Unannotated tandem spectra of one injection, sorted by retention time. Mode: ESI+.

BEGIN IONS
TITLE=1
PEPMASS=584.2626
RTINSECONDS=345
286.132 13
297.124 5
299.140 100
300.144 18
584.263 29
END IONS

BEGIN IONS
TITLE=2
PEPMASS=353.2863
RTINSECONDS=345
127.095 4
129.073 4
147.082 4
214.158 3
295.280 4
296.286 6
313.295 4
331.299 20
349.323 4
353.285 100
END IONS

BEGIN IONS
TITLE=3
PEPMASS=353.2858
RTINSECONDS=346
79.021 5
95.046 6
249.160 5
255.091 5
296.251 5
313.294 16
331.307 25
332.318 4
349.311 8
353.283 100
END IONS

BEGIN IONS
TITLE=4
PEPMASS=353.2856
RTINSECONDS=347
101.044 7
111.007 5
131.072 5
159.119 5
207.136 8
230.150 7
313.290 8
331.307 13
338.706 7
353.286 100
END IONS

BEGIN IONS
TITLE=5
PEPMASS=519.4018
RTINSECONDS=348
123.114 4
228.029 4
239.163 76
240.168 17
303.233 11
304.232 8
377.266 5
419.105 4
517.392 7
519.401 100
END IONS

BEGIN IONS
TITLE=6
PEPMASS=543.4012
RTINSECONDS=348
174.092 5
256.265 12
261.145 17
284.276 5
326.214 4
540.528 7
541.224 5
541.390 13
541.541 7
543.402 100
END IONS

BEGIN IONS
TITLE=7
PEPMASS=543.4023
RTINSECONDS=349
245.152 3
261.144 4
262.144 3
311.294 3
505.052 3
540.544 12
541.261 3
541.388 9
541.544 7
543.404 100
END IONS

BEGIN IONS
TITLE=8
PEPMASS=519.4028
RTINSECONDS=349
123.121 13
189.165 17
239.162 100
303.228 16
304.245 14
322.263 13
451.071 14
474.152 13
517.385 19
519.407 97
END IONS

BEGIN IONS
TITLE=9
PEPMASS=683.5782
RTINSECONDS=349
148.936 5
257.185 4
291.191 5
353.213 4
353.285 100
354.288 12
356.274 4
634.189 6
641.194 19
642.188 6
END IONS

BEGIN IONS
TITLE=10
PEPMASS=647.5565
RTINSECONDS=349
173.012 9
187.006 9
279.125 9
284.814 8
553.355 11
597.441 11
644.269 9
645.449 12
645.484 11
647.553 100
END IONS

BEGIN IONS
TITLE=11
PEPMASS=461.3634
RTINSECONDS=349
165.952 6
300.126 7
341.199 11
345.158 6
359.208 13
360.213 10
377.220 7
419.071 6
445.408 10
461.362 100
END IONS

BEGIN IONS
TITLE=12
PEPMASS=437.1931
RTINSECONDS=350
132.990 11
179.993 9
200.976 8
207.101 10
213.012 8
245.974 10
277.163 8
291.255 8
374.736 9
437.199 100
END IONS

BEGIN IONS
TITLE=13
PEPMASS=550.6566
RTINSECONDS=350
137.061 73
173.085 62
174.987 62
298.350 100
357.670 65
382.998 60
419.263 94
431.385 67
509.118 69
548.601 67
END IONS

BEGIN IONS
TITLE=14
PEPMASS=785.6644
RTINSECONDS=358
184.075 100
185.072 6
186.077 4
190.901 3
284.821 6
438.054 4
619.485 8
620.502 5
782.636 4
785.653 16
END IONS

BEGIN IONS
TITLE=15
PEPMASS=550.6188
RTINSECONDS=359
80.949 90
158.966 56
190.907 56
213.035 68
222.839 49
309.296 54
357.196 49
434.306 58
546.501 100
547.423 93
END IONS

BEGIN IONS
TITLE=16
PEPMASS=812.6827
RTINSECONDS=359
184.075 100
185.074 9
335.171 6
356.205 6
388.764 5
638.671 4
749.549 4
769.675 6
808.593 5
809.590 8
END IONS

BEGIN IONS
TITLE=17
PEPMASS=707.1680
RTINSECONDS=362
169.055 7
284.812 9
299.076 8
343.018 8
357.067 8
373.109 7
704.589 9
705.552 7
705.592 8
707.167 100
END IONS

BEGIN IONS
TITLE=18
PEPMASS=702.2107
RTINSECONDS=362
284.958 20
298.079 20
299.065 33
355.074 100
359.030 24
373.089 28
429.088 41
430.084 34
445.126 34
446.112 24
END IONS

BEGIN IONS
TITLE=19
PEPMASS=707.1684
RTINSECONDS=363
357.071 4
359.030 2
369.361 2
372.116 2
373.091 3
429.097 3
431.091 4
441.093 2
704.598 4
707.168 100
END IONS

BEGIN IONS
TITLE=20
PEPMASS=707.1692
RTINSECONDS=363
184.070 3
190.903 5
224.071 4
266.996 3
297.079 3
326.859 4
355.068 4
374.092 4
430.089 6
707.170 100
END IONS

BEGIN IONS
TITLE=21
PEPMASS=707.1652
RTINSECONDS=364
137.134 4
190.905 5
223.069 5
280.846 4
315.266 4
355.072 6
357.069 6
446.123 5
663.447 4
707.167 100
END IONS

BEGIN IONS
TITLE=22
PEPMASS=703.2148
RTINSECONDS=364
190.904 20
209.267 25
299.067 28
355.072 100
359.032 28
371.102 70
429.078 24
445.116 21
445.168 21
447.112 22
END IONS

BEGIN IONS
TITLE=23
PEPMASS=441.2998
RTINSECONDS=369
80.947 9
107.967 23
135.023 10
219.171 18
220.173 10
371.825 9
389.926 10
391.802 8
423.403 7
441.298 100
END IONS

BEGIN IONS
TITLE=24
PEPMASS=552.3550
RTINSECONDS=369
224.103 4
253.108 7
282.307 4
282.813 5
298.347 13
299.326 4
318.980 4
384.753 7
406.753 4
550.625 100
END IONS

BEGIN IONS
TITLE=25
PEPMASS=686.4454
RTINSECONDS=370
80.949 14
190.905 18
245.909 16
284.816 20
317.203 14
342.024 15
354.269 15
419.234 16
444.682 24
686.443 100
END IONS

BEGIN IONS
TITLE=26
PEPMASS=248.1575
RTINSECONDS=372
80.944 7
124.088 100
125.089 9
148.087 12
165.109 4
206.145 9
207.148 4
END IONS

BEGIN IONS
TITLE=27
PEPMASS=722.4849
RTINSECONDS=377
495.267 6
607.381 5
608.392 5
663.459 12
664.456 5
685.433 100
686.442 33
END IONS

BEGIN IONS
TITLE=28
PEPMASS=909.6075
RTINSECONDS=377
247.101 11
247.141 9
247.170 100
248.162 10
432.678 11
576.642 11
680.962 9
685.447 13
710.991 10
745.393 10
END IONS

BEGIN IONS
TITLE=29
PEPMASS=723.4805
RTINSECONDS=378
495.265 4
551.329 4
663.454 11
664.469 6
685.436 100
686.440 32
687.442 4
END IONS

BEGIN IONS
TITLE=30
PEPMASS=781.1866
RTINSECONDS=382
124.089 7
148.983 8
184.070 27
299.057 9
358.062 7
371.104 24
446.125 8
654.427 7
663.444 16
781.186 100
END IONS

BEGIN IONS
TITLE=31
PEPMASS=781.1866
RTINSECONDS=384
184.074 15
268.999 5
299.064 5
300.071 9
372.108 7
373.108 5
374.115 7
430.098 5
447.114 5
781.187 100
END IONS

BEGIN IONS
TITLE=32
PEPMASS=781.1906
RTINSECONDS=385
184.075 23
285.011 7
295.949 8
357.070 6
371.119 9
372.107 8
373.095 10
431.089 8
600.754 6
781.192 100
END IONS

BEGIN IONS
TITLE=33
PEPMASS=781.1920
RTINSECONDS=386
116.090 8
184.074 37
276.880 13
342.779 8
355.070 8
371.099 14
402.730 8
438.836 8
612.501 8
781.186 100
END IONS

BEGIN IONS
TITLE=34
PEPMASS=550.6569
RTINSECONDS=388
178.997 70
179.071 72
190.906 84
218.018 78
288.974 82
298.360 84
303.865 70
381.304 76
529.985 100
545.448 80
END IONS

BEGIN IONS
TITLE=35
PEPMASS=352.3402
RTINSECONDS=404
80.947 9
90.981 16
112.123 11
147.122 11
216.922 10
246.240 11
329.322 100
330.301 10
330.331 14
352.337 73
END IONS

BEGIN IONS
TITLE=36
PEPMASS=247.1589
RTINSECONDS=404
80.951 3
90.977 4
124.088 100
125.089 10
129.943 3
148.087 6
165.114 6
186.889 3
206.145 12
240.873 4
END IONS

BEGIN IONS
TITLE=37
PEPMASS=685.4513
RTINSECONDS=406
261.079 95
262.178 62
276.879 64
276.969 60
296.968 93
342.773 84
354.279 62
485.333 65
521.025 69
683.404 100
END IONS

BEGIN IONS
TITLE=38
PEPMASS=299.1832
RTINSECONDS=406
143.968 7
247.972 6
252.833 5
255.134 5
297.237 8
299.183 100
END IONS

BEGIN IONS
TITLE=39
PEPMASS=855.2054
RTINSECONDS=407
190.904 10
298.081 9
355.079 9
357.068 20
359.025 14
371.102 11
372.097 14
373.102 9
445.119 14
855.203 100
END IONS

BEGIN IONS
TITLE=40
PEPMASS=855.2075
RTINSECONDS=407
190.907 12
216.924 11
266.996 9
299.058 14
355.067 27
357.066 20
359.065 10
371.103 16
373.105 27
855.202 100
END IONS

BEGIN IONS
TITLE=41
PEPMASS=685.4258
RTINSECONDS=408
190.911 69
217.935 86
241.877 67
256.819 82
342.779 84
410.801 67
519.257 73
564.899 78
638.927 76
683.447 100
END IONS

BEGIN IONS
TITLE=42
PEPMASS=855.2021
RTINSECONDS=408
223.070 9
281.054 9
355.070 22
356.074 9
357.084 9
359.024 8
373.103 14
571.131 8
624.920 8
855.212 100
END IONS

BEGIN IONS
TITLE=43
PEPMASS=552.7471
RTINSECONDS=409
176.037 4
217.073 4
296.337 4
298.339 9
322.904 4
352.810 4
419.240 4
490.104 4
515.032 4
550.631 100
END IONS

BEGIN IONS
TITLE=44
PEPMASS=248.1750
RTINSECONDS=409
80.948 20
124.088 100
165.117 7
189.111 4
206.137 4
248.173 10
END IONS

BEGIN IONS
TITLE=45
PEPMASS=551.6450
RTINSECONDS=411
80.949 48
90.980 100
190.908 43
215.024 53
250.912 56
280.965 38
298.347 70
299.301 38
299.358 41
392.906 44
END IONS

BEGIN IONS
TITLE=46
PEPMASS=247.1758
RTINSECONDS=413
124.088 100
125.091 6
129.941 3
165.115 11
189.118 8
190.991 4
206.146 6
END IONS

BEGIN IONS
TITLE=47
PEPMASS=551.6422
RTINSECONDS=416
80.949 11
90.977 11
218.780 10
226.953 11
283.270 11
367.053 10
436.877 11
437.222 10
549.902 12
551.637 100
END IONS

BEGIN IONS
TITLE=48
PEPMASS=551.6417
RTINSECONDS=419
80.949 7
81.114 9
158.962 14
206.877 7
238.914 6
267.853 8
298.351 10
486.977 6
549.624 6
551.635 100
END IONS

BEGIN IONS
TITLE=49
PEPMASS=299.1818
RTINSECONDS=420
90.975 6
162.051 7
299.183 100
END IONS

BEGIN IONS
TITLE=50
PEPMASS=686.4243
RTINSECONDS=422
179.001 71
313.925 73
320.224 96
353.006 90
393.104 96
439.955 71
493.125 83
520.455 87
641.930 100
684.409 75
END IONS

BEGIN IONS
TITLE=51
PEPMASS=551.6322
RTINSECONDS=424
138.905 10
189.122 10
190.918 10
216.919 17
237.221 10
268.961 9
327.205 10
437.181 10
549.438 10
551.632 100
END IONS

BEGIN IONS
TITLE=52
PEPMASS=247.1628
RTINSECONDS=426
124.065 8
124.089 100
125.091 18
148.086 7
165.115 10
166.118 4
179.029 4
189.109 3
206.143 8
END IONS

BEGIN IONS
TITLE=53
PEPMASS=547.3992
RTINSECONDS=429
118.971 22
190.899 35
196.862 19
268.959 20
298.345 35
305.137 100
323.161 22
364.784 20
476.415 24
545.362 21
END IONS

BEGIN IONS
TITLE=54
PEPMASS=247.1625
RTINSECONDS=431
80.948 7
124.032 4
124.089 100
125.092 10
148.087 11
165.110 3
206.144 17
207.139 3
212.883 5
230.966 4
END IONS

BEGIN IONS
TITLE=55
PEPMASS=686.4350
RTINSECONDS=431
82.948 15
270.310 15
296.872 20
302.879 14
313.128 15
317.204 16
569.389 14
643.999 15
683.514 14
686.443 100
END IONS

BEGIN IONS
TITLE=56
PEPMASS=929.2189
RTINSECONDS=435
267.002 31
268.993 23
299.058 26
371.093 27
418.995 23
429.089 28
495.202 24
548.886 23
557.638 23
929.222 100
END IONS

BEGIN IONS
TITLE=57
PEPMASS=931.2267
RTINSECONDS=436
127.149 14
216.908 11
226.955 14
262.034 11
303.064 13
372.112 11
373.096 13
744.758 11
929.222 100
931.216 71
END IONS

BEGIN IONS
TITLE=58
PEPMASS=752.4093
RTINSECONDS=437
97.009 11
226.953 13
342.772 12
427.770 10
437.156 10
548.752 10
709.375 100
710.375 38
711.381 67
712.389 27
END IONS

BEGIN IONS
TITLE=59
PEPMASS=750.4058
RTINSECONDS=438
80.943 18
174.981 14
190.901 20
226.958 27
583.251 16
709.382 100
710.384 75
711.379 51
712.382 35
712.506 17
END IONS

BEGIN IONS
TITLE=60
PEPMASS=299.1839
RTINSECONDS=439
98.921 9
171.977 12
184.885 5
197.928 8
299.185 100
END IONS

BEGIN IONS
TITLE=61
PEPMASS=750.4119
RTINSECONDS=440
218.918 9
219.091 6
352.112 6
653.329 6
693.340 12
695.348 11
709.375 100
710.382 59
711.381 47
712.373 19
END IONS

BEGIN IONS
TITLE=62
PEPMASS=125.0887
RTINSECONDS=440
83.062 85
110.060 29
115.964 32
125.092 100
END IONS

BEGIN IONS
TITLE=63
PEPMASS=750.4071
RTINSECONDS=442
161.128 4
471.156 5
487.173 4
693.345 8
694.396 4
709.382 100
710.386 27
711.381 64
712.389 17
713.393 5
END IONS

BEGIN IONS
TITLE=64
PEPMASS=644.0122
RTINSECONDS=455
136.956 9
178.890 11
269.803 9
270.871 14
300.941 20
347.807 13
598.678 12
610.556 10
625.194 9
644.016 100
END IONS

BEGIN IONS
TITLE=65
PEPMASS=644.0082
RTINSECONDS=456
188.924 9
292.806 9
295.809 10
304.833 9
400.756 11
425.725 8
495.793 10
542.702 9
558.811 8
644.008 100
END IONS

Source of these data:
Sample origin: Homo sapiens
Mass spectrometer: maXis
Study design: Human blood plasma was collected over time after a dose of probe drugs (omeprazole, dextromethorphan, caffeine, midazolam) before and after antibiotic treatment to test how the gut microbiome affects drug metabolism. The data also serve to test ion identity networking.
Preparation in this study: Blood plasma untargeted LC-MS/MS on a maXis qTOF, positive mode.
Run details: treatment: probe drugs (omeprazole, dextromethorphan, caffeine, midazolam); method: LC-MS/MS positive mode maXis; clinical group: before antibiotics; material: blood plasma; time: 120 min after dosing
Data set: INN - Drug Metabolism Blood
MassIVE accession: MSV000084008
